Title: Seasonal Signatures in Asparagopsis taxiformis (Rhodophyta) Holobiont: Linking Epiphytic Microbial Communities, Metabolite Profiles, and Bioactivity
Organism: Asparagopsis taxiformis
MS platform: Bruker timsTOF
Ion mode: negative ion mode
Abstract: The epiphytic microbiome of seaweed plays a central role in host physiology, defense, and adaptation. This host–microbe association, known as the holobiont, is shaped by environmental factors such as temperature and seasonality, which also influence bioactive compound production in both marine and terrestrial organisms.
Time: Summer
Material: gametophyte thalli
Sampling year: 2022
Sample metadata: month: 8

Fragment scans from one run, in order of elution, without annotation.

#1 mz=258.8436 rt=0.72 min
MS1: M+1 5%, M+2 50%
(118.916, 100.0)

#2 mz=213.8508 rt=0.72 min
(170.845, 100.0)

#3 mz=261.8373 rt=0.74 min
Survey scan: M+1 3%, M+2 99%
(126.905, 100.0)

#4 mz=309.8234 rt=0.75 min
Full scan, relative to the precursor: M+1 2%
(126.904, 100.0)

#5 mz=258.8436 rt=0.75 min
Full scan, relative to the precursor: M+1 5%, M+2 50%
(120.911, 100.0)
(258.846, 91.5)

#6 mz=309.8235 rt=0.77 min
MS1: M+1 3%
(126.905, 100.0)
(266.810, 7.6)

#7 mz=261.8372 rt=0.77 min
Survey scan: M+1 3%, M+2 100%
(126.905, 100.0)
(188.937, 6.6)

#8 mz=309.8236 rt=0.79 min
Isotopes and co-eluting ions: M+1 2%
(126.905, 100.0)
(266.817, 6.8)

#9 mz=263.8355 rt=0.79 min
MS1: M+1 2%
(126.905, 100.0)

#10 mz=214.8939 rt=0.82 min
(170.847, 100.0)

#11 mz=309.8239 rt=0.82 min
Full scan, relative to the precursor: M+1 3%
(126.904, 100.0)
(127.018, 5.0)
(266.817, 4.3)

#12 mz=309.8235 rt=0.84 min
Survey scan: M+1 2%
(126.905, 100.0)
(244.873, 5.8)
(250.923, 9.1)
(266.817, 5.1)

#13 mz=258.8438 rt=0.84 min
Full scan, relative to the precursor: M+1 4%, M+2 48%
(258.841, 100.0)

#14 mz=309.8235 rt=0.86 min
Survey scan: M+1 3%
(126.905, 100.0)
(220.827, 4.5)
(266.820, 5.2)

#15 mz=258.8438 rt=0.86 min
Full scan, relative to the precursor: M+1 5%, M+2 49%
(118.912, 100.0)
(258.847, 95.0)

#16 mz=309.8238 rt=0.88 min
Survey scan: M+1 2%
(126.905, 100.0)
(266.816, 4.5)

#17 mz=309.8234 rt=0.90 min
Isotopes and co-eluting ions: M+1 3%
(126.905, 100.0)

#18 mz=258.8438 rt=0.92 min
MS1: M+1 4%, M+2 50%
(120.910, 57.9)
(258.844, 100.0)

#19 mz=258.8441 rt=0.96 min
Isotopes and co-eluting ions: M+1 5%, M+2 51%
(120.913, 62.6)
(258.844, 100.0)

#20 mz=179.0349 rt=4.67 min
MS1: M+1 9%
(178.846, 100.0)

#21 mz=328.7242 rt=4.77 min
(288.886, 100.0)

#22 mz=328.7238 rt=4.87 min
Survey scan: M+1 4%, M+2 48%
(160.844, 100.0)

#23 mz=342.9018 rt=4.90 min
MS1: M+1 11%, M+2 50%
(300.846, 100.0)

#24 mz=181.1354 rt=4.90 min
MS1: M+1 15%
(180.843, 100.0)

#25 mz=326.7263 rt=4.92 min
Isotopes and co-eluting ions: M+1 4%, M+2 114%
(158.844, 87.1)
(160.843, 100.0)

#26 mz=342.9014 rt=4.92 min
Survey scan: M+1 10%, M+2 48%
(261.061, 100.0)

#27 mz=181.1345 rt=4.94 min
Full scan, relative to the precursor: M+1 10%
(180.841, 100.0)

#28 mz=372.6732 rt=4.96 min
(160.842, 100.0)

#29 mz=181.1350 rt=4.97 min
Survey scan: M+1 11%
(180.843, 100.0)

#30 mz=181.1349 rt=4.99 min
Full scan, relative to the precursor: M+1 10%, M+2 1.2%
(180.843, 100.0)

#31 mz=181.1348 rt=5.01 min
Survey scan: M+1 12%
(180.842, 100.0)

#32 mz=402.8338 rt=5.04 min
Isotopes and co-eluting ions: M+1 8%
(126.906, 60.8)
(158.846, 34.0)
(402.835, 100.0)

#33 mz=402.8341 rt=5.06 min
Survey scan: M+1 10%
(126.906, 100.0)
(158.845, 21.5)
(262.923, 11.3)
(326.724, 10.0)
(402.831, 68.5)

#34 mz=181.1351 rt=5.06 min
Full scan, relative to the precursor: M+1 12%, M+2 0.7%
(180.843, 100.0)

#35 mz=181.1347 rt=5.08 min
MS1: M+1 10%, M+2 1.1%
(180.845, 100.0)

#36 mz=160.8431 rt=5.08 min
(146.072, 100.0)

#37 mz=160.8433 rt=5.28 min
(145.065, 100.0)

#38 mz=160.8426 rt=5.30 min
(145.066, 100.0)

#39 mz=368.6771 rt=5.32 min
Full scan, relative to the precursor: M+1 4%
(126.905, 64.5)
(158.845, 100.0)
(160.842, 80.8)
(181.089, 27.4)

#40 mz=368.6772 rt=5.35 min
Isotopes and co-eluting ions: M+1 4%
(126.906, 33.9)
(158.845, 100.0)
(160.842, 54.2)
(190.044, 19.8)

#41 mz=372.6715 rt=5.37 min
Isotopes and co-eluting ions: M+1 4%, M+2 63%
(158.845, 25.6)
(160.844, 100.0)
(162.842, 32.3)

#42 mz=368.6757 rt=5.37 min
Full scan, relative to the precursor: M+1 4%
(126.904, 18.3)
(158.845, 100.0)
(160.843, 28.7)
(221.930, 14.2)

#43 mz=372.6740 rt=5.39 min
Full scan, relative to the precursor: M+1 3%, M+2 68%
(158.844, 29.4)
(160.843, 100.0)
(162.842, 22.1)

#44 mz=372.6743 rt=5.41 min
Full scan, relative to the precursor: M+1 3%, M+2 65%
(126.905, 6.0)
(158.845, 29.6)
(160.843, 100.0)
(162.841, 36.5)

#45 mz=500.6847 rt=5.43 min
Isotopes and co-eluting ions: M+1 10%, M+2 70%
(126.906, 45.6)
(190.900, 41.6)
(418.200, 29.6)
(440.183, 100.0)

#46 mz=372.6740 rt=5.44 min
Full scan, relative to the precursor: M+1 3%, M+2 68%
(158.844, 37.9)
(160.843, 100.0)
(162.841, 32.7)

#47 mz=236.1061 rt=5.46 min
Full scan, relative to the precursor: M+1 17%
(177.091, 100.0)

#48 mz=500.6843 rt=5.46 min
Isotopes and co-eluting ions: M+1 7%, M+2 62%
(112.985, 45.0)
(113.988, 53.0)
(126.906, 40.0)
(296.811, 40.0)
(384.763, 44.0)
(440.183, 100.0)

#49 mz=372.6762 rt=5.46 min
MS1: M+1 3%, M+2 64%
(121.027, 5.8)
(126.903, 6.7)
(158.846, 25.7)
(160.844, 100.0)
(162.842, 30.9)

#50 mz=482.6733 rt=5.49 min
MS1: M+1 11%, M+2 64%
(126.905, 100.0)

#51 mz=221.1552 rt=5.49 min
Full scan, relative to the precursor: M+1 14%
(205.122, 47.1)
(221.157, 100.0)

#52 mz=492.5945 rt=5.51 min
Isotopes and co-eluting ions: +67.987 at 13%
(126.906, 100.0)

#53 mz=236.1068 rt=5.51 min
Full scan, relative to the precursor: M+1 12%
(150.998, 100.0)

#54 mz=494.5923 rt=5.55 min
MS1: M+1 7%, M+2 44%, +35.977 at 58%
(126.903, 100.0)
(330.746, 91.5)

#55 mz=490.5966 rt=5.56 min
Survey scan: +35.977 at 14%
(126.905, 100.0)

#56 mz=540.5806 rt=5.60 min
(126.907, 100.0)

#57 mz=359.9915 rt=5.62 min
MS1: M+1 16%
(248.059, 75.4)
(254.938, 100.0)

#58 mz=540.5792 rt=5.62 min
(126.907, 100.0)

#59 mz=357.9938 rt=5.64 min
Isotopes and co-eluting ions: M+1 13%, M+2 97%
(188.940, 52.0)
(206.950, 54.5)
(220.060, 68.8)
(248.059, 80.5)
(252.938, 94.8)
(264.054, 100.0)

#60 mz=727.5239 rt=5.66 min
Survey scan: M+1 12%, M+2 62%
(126.902, 75.5)
(241.926, 97.9)
(295.901, 100.0)
(357.834, 85.7)
(359.832, 100.0)
(439.756, 89.8)
(441.765, 91.8)

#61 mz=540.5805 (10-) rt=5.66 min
(126.906, 100.0)
(298.920, 23.1)
(334.856, 25.5)
(336.857, 26.3)
(538.572, 16.3)
(540.583, 17.5)
(542.583, 19.9)
(1259.303, 15.1)

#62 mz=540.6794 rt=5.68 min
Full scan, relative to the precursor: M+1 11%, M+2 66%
(126.905, 100.0)
(420.187, 19.8)

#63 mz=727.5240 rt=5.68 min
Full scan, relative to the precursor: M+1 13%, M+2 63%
(160.844, 87.8)
(182.826, 45.1)
(357.838, 100.0)
(361.834, 48.8)
(439.762, 79.2)
(441.761, 45.1)

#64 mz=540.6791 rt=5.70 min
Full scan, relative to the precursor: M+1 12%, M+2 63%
(126.905, 100.0)
(295.919, 22.2)

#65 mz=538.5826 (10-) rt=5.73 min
(126.904, 51.8)
(252.753, 59.5)
(254.751, 100.0)
(298.918, 73.2)
(334.853, 63.7)
(380.747, 47.6)
(458.652, 38.1)
(536.565, 56.0)
(538.585, 48.2)
(540.579, 96.4)

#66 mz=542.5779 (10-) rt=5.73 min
(126.906, 100.0)
(286.745, 8.8)
(298.923, 10.4)
(300.917, 21.8)
(336.856, 12.4)
(338.855, 11.6)
(380.739, 18.2)
(460.655, 15.4)
(540.579, 55.3)
(542.581, 24.9)

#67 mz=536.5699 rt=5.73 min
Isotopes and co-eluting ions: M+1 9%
(116.929, 6.1)
(126.905, 9.0)
(252.751, 66.5)
(254.749, 100.0)
(255.752, 6.1)
(258.879, 4.6)
(372.735, 4.7)
(374.732, 12.1)

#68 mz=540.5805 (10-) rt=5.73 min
(126.905, 100.0)
(298.920, 36.0)
(334.862, 20.2)
(336.854, 22.9)
(338.853, 24.0)
(380.746, 30.0)
(460.657, 23.6)
(538.578, 38.6)
(540.582, 83.9)
(542.578, 34.4)

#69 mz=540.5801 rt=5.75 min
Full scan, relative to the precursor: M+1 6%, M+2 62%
(126.904, 100.0)

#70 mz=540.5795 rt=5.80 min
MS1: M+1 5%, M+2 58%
(126.906, 100.0)

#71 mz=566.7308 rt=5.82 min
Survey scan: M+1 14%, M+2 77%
(126.904, 100.0)

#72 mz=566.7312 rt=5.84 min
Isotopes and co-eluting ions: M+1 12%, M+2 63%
(110.403, 13.6)
(126.905, 100.0)

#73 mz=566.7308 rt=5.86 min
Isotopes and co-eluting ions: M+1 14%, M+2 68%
(126.905, 100.0)

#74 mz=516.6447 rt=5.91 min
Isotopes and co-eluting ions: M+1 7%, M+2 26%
(126.905, 100.0)
(264.833, 14.9)
(343.823, 7.6)
(388.811, 6.8)

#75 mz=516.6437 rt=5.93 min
(126.905, 100.0)
(190.060, 8.4)
(227.910, 8.4)
(319.155, 8.2)
(371.814, 15.2)
(388.820, 12.2)

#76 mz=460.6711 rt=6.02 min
(126.905, 100.0)
(416.882, 89.4)

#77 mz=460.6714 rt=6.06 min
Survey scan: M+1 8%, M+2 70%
(126.906, 90.7)
(192.109, 100.0)

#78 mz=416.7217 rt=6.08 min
(126.905, 100.0)

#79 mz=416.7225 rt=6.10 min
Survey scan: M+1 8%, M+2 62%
(126.905, 100.0)
(286.740, 20.5)

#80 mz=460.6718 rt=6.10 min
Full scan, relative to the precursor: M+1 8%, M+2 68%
(126.906, 100.0)

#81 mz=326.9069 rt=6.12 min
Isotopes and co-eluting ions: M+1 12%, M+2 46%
(172.844, 100.0)

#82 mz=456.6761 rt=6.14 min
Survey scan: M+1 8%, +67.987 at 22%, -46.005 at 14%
(126.906, 100.0)

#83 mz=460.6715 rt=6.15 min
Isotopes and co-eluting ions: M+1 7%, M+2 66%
(126.905, 100.0)

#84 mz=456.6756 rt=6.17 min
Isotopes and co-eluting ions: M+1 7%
(126.905, 100.0)

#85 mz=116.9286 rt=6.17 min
(100.926, 100.0)

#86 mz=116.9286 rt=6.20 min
(116.928, 100.0)

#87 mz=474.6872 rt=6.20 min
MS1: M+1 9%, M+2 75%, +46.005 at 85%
(126.906, 100.0)
(198.073, 94.0)

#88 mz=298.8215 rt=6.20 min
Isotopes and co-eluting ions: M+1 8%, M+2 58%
(239.075, 100.0)

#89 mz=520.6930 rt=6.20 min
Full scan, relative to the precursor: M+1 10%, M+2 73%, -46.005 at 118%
(116.927, 44.4)
(126.906, 100.0)
(284.809, 39.5)
(316.829, 35.5)
(359.821, 49.2)
(364.732, 58.1)

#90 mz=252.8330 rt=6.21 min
(151.088, 93.2)
(162.957, 100.0)

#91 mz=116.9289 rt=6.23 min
(100.924, 91.8)
(116.928, 100.0)

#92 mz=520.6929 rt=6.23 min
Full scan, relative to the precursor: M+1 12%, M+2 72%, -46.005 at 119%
(166.900, 39.1)
(221.080, 32.2)
(284.807, 53.9)
(366.730, 100.0)

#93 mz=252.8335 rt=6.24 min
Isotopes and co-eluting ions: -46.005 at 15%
(206.155, 100.0)

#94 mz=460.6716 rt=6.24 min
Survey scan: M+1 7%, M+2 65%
(126.904, 100.0)

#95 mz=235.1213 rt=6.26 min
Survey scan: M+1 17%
(235.119, 100.0)

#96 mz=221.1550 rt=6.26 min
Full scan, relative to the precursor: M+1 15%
(138.909, 49.4)
(221.156, 100.0)

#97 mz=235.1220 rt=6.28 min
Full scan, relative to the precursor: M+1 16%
(218.090, 56.7)
(220.098, 100.0)

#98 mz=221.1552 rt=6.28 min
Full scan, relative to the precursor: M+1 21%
(221.158, 100.0)

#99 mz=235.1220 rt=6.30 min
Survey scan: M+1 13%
(218.089, 87.5)
(235.118, 100.0)

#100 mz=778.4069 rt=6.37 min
(126.905, 65.1)
(126.910, 40.4)
(214.897, 68.8)
(216.895, 100.0)
(444.725, 38.5)
(461.657, 46.8)
(462.651, 41.3)
(479.651, 66.1)
(776.405, 57.8)
(778.407, 68.8)
